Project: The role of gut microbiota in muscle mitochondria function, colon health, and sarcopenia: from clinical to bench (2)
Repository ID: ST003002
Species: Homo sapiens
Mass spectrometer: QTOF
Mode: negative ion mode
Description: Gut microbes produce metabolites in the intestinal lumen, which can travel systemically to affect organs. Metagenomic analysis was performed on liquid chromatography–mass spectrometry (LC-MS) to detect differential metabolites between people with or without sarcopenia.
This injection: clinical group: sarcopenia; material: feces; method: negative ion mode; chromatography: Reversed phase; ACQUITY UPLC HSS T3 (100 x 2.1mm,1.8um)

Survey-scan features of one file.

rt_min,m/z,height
0.68,507.042,2.4e3
0.68,61.989,2.2e3
0.69,201.025,3.8e4
0.69,143.991,5.1e3
0.69,145.098,2.3e3
0.70,305.023,1.3e4
0.70,447.034,1.1e4
0.70,365.031,8.7e3
0.70,223.020,8.0e3
0.70,485.002,3.6e3
0.70,469.028,3.3e3
0.70,529.036,2.0e3
0.70,551.031,1.8e3
0.70,227.101,1.6e3
0.70,141.017,1.2e5
0.70,59.015,1.2e4
0.70,387.025,8.8e3
0.70,402.999,4.7e3
0.70,463.008,4.7e3
0.70,320.996,3.6e3
0.70,156.991,2.5e3
0.70,567.005,2.0e3
0.70,545.011,1.5e3
0.71,283.028,1.3e4
0.71,282.949,4.2e3
0.71,298.922,2.7e3
0.71,364.950,1.7e3
0.71,380.925,1.6e3
0.72,96.961,1.3e5
0.72,200.945,7.8e3
0.72,98.957,3.7e3
0.72,178.951,3.4e3
0.72,216.918,2.2e3
0.72,260.874,2.2e3
0.72,260.954,1.9e3
0.73,79.958,5.5e3
0.74,116.972,4.4e3
0.74,193.035,4.2e3
0.74,132.030,2.5e3
0.75,155.002,2.4e4
0.75,78.959,1.7e4
0.75,92.929,8.0e3
0.75,94.925,4.4e3
0.75,110.985,2.7e3
0.75,195.051,2.3e3
0.75,94.981,1.6e3
0.75,215.033,1.8e4
0.75,124.008,1.4e4
0.75,146.046,7.3e3
0.75,176.981,5.6e3
0.75,377.085,2.0e3
0.76,230.052,4.0e3
0.76,343.037,3.4e3
0.76,168.028,1.6e3
0.77,201.026,6.5e4
0.77,283.028,1.5e4
0.77,88.041,7.6e3
0.77,365.031,7.1e3
0.77,217.004,3.2e3
0.77,157.035,2.0e3
0.77,312.054,1.9e3
0.78,463.008,5.1e3
0.78,170.044,3.9e3
0.78,381.006,3.0e3
0.78,299.004,2.0e3
0.79,141.017,1.0e5
0.79,59.015,1.7e4
0.79,305.023,6.4e3
0.79,223.020,6.0e3
0.79,156.991,5.8e3
0.79,387.025,4.8e3
0.79,402.999,4.6e3
0.79,320.996,3.7e3
0.79,485.002,2.4e3
0.79,418.973,1.9e3
0.79,478.982,1.9e3
0.79,500.976,1.7e3
0.79,284.075,3.6e3
0.79,184.059,1.7e3
0.80,198.075,1.0e4
0.80,258.083,1.6e3
0.81,181.072,4.7e3
0.81,341.108,3.3e3
0.81,100.041,2.3e3
0.82,202.072,6.0e4
0.82,89.025,8.9e3
0.82,139.051,7.4e3
0.82,179.056,6.5e3
0.82,120.063,6.2e3
0.82,159.078,6.0e3
0.82,119.035,5.3e3
0.82,173.093,4.5e3
0.82,101.025,4.2e3
0.82,114.056,4.2e3
0.82,102.056,3.7e3
0.82,113.025,3.5e3
0.82,71.014,2.9e3
0.82,131.082,2.5e3
0.82,220.082,2.0e3
0.82,980.013,2.0e3
0.82,174.088,1.9e3
0.82,95.062,1.7e3
0.83,146.046,7.2e3
0.83,337.161,4.6e3
0.83,296.134,4.4e3
0.83,215.104,2.5e3
0.83,423.161,1.8e3
0.83,158.046,1.8e3
0.83,260.077,1.8e3
0.84,116.072,8.4e4
0.84,174.041,6.0e3
0.84,128.036,6.0e3
0.84,256.059,3.4e3
0.84,165.040,3.1e3
0.84,195.051,2.7e3
0.84,191.056,2.4e3
0.84,103.040,2.4e3
0.84,215.033,2.1e3
0.84,73.030,2.0e3
0.84,130.051,2.0e3
0.84,193.035,1.9e3
0.84,377.085,1.9e3
0.84,221.066,1.6e3
0.84,163.061,1.0e4
0.84,205.036,1.0e4
0.84,149.046,9.0e3
0.84,237.061,8.5e3
0.84,155.002,7.7e3
0.84,339.096,4.8e3
0.84,147.030,4.5e3
0.84,87.009,3.4e3
0.84,85.030,3.3e3
0.84,175.025,2.8e3
0.84,161.045,2.7e3
0.84,246.098,2.2e3
0.84,110.985,2.0e3
0.84,236.077,1.9e3
0.84,184.072,1.9e3
0.84,359.074,1.8e3
0.84,290.088,1.8e3
0.84,251.077,1.7e3
0.85,78.959,1.5e4
0.85,204.087,5.8e3
0.85,160.062,3.4e3
0.85,188.056,2.5e3
0.85,323.098,2.3e3
0.85,129.020,2.0e3
0.86,133.051,1.9e4
0.87,135.031,1.7e3
0.89,201.025,1.3e4
0.89,343.036,5.2e3
0.89,346.012,3.0e3
0.89,204.000,1.9e3
0.89,217.003,5.8e3
0.90,178.951,1.6e3
0.92,146.966,2.5e3
0.93,61.989,1.7e3
0.96,160.044,1.6e3
0.99,130.088,3.6e3
1.01,249.978,1.6e3
1.02,159.066,1.1e4
1.08,219.848,2.0e3
1.09,141.868,2.2e3
1.09,195.811,1.1e4
1.09,160.842,8.6e3
1.09,162.839,7.3e3
1.09,164.837,2.3e3
1.10,197.808,1.3e4
1.10,199.805,6.3e3
1.12,96.961,2.2e5
1.12,79.958,8.9e3
1.12,98.957,5.0e3
1.12,111.020,2.2e3
1.13,135.031,1.7e4
1.13,180.067,9.7e3
1.13,188.056,3.9e3
1.13,122.025,3.7e3
1.13,78.035,3.0e3
1.13,204.087,2.7e3
1.13,61.989,2.4e3
1.13,251.077,1.8e3
1.14,151.026,2.4e4
1.14,160.044,1.6e4
1.14,155.046,4.0e3
1.14,116.054,3.9e3
1.14,306.057,2.3e3
1.14,243.062,2.0e3
1.14,279.038,1.9e3
1.18,168.047,3.3e3
1.18,323.098,1.7e3
1.19,159.067,9.9e4
1.19,113.061,1.6e3
1.20,130.088,7.7e4
1.20,175.025,1.2e4
1.20,157.014,5.3e3
1.24,121.045,4.7e4
1.24,77.055,8.0e3
1.24,102.028,3.4e3
1.25,99.009,3.4e3
1.25,281.886,2.6e3
1.25,283.883,2.4e3
1.25,247.906,1.6e3
1.26,117.020,2.7e4
1.26,245.909,2.7e3
1.26,279.857,2.6e3
1.27,241.884,3.2e3
1.27,277.860,2.8e3
1.27,243.881,2.1e3
1.27,125.874,1.8e3
1.28,161.045,3.6e3
1.29,176.035,2.5e3
1.30,267.073,8.4e3
1.31,219.847,1.7e3
1.32,227.905,1.6e3
1.38,147.067,4.0e3
1.39,199.805,3.4e3
1.40,103.040,4.5e3
1.41,195.811,6.3e3
1.43,197.808,6.8e3
1.48,159.066,4.1e3
1.56,125.025,3.1e3
1.56,215.887,2.5e3
1.59,283.068,1.7e3
1.61,181.036,2.1e3
1.65,219.852,3.0e3
1.68,221.850,2.5e3
1.73,131.035,1.6e3
1.75,241.920,1.6e3
1.76,117.056,8.9e3
1.82,164.072,1.4e5
1.83,143.072,9.3e4
1.83,147.046,5.5e3
1.86,303.912,1.9e3
1.86,305.910,1.8e3
1.87,165.042,5.3e3
1.97,249.978,1.8e3
1.97,189.957,1.6e3
1.99,357.076,6.6e3
2.04,131.035,5.4e3
2.04,87.046,3.0e3
2.07,218.103,8.7e3
2.11,221.849,2.3e3
2.13,143.865,2.7e3
2.14,141.868,4.4e3
2.19,229.155,3.6e3
2.22,351.129,3.7e3
2.23,253.119,4.5e3
2.28,161.082,1.0e4
2.28,160.041,3.0e3
2.32,184.062,1.7e3
2.33,195.053,1.1e4
2.33,211.047,1.8e3
2.37,208.114,5.8e3
2.39,203.083,3.1e3
2.40,117.056,2.9e3
2.42,229.155,1.7e3
2.44,198.033,4.5e3
2.44,452.214,1.7e3
2.46,232.119,3.3e3
2.52,357.082,2.0e3
2.55,158.082,3.2e3
2.55,144.045,1.8e3
2.56,165.020,4.2e3
2.56,325.861,3.3e3
2.56,93.035,2.4e3
2.56,329.872,1.7e3
2.56,123.045,5.0e4
2.56,121.029,1.5e4
2.56,291.900,6.0e3
2.56,122.036,2.0e3
2.57,129.056,2.0e3
2.57,437.129,1.8e3
2.58,225.076,3.7e3
2.58,163.076,1.8e3
2.62,143.865,2.2e3
2.65,241.071,1.7e3
2.66,393.140,2.4e4
2.70,141.868,3.4e3
2.76,225.076,1.3e4
2.76,223.061,1.0e4
2.76,385.916,2.4e3
2.76,123.045,1.9e3
2.76,387.914,1.9e3
2.77,349.941,3.5e3
2.79,161.082,3.9e3
2.80,137.061,6.3e4
2.80,181.051,5.6e4
2.80,341.892,8.3e3
2.80,363.108,7.8e3
2.80,226.035,3.3e3
2.80,95.051,3.2e3
2.80,345.885,2.2e3
2.86,381.155,2.6e3
2.89,261.007,1.6e3
2.91,504.176,2.4e3
2.94,289.071,4.2e3
2.99,219.847,3.7e3
3.00,255.822,2.2e3
3.02,257.819,2.3e3
3.03,137.025,6.9e3
3.03,93.035,5.0e3
3.03,495.171,1.6e3
3.04,183.083,8.3e4
3.04,139.092,5.7e3
3.04,245.012,4.0e3
3.04,343.923,2.1e3
3.04,345.920,1.8e3
3.05,182.076,1.9e3
3.05,395.134,1.8e3
3.07,181.051,8.3e4
3.07,135.046,4.6e4
3.07,305.915,1.1e4
3.07,179.035,6.8e3
3.07,343.888,3.8e3
3.07,341.890,3.8e3
3.07,137.061,3.6e3
3.07,121.029,2.8e3
3.07,341.874,2.6e3
3.07,363.112,1.6e3
3.08,339.876,2.6e3
3.09,87.046,3.2e4
3.09,421.077,5.7e3
3.09,229.098,3.8e3
3.09,159.066,1.6e3
3.11,399.038,2.0e3
3.12,151.040,1.6e4
3.12,107.051,6.0e3
3.12,311.881,4.1e3
3.12,109.030,3.0e3
3.13,131.071,6.8e3
3.17,172.098,2.3e3
3.24,245.013,5.5e3
3.24,241.108,1.6e3
3.25,285.171,7.1e4
3.25,289.071,1.4e4
3.25,61.989,4.9e3
3.25,410.034,2.1e3
3.25,352.066,1.9e3
3.25,287.056,1.7e3
3.25,449.911,1.7e3
3.25,451.909,1.6e3
3.25,413.935,1.6e3
3.25,321.147,9.2e3
3.25,348.166,4.8e3
3.25,446.011,4.3e3
3.25,325.048,2.1e3
3.28,227.129,4.1e3
3.30,143.865,2.0e3
3.31,141.868,3.6e3
3.34,207.066,2.6e3
3.36,131.071,3.5e3
3.37,172.098,2.1e3
3.38,377.135,2.8e3
3.45,341.087,1.5e4
3.45,150.033,4.0e3
3.45,165.056,9.6e3
3.45,325.056,9.3e3
3.45,133.015,5.4e3
3.45,225.076,5.4e3
3.45,343.067,4.7e3
3.50,172.098,3.2e3
3.55,239.093,9.5e3
3.55,505.207,7.5e3
3.56,225.113,6.7e3
3.56,209.045,1.9e3
3.58,159.066,3.2e3
3.60,339.072,3.0e4
3.60,223.061,2.9e4
3.60,207.030,2.7e4
3.60,163.040,7.2e3
3.60,239.056,5.7e3
3.60,323.040,4.8e3
3.60,355.066,3.7e3
3.60,224.061,3.2e3
3.60,384.056,3.0e3
3.60,149.025,2.7e3
3.60,135.045,2.6e3
3.60,164.047,2.5e3
3.60,134.038,1.7e3
3.60,659.217,1.6e3
3.61,225.040,5.2e3
3.61,677.134,3.5e3
3.61,341.051,2.8e3
3.64,145.087,2.7e3
3.65,207.066,2.6e4
3.65,331.931,8.0e3
3.65,163.076,2.1e3
3.66,367.907,2.8e3
3.66,205.051,1.9e3
3.67,165.056,2.7e5
3.67,333.134,1.4e4
3.67,396.129,3.6e3
3.67,321.145,3.2e3
3.67,119.053,1.9e3
3.67,329.102,1.9e3
3.68,325.897,7.1e3
3.68,331.119,2.3e3
3.68,329.891,1.8e3
3.68,353.100,1.6e3
3.71,227.129,1.7e3
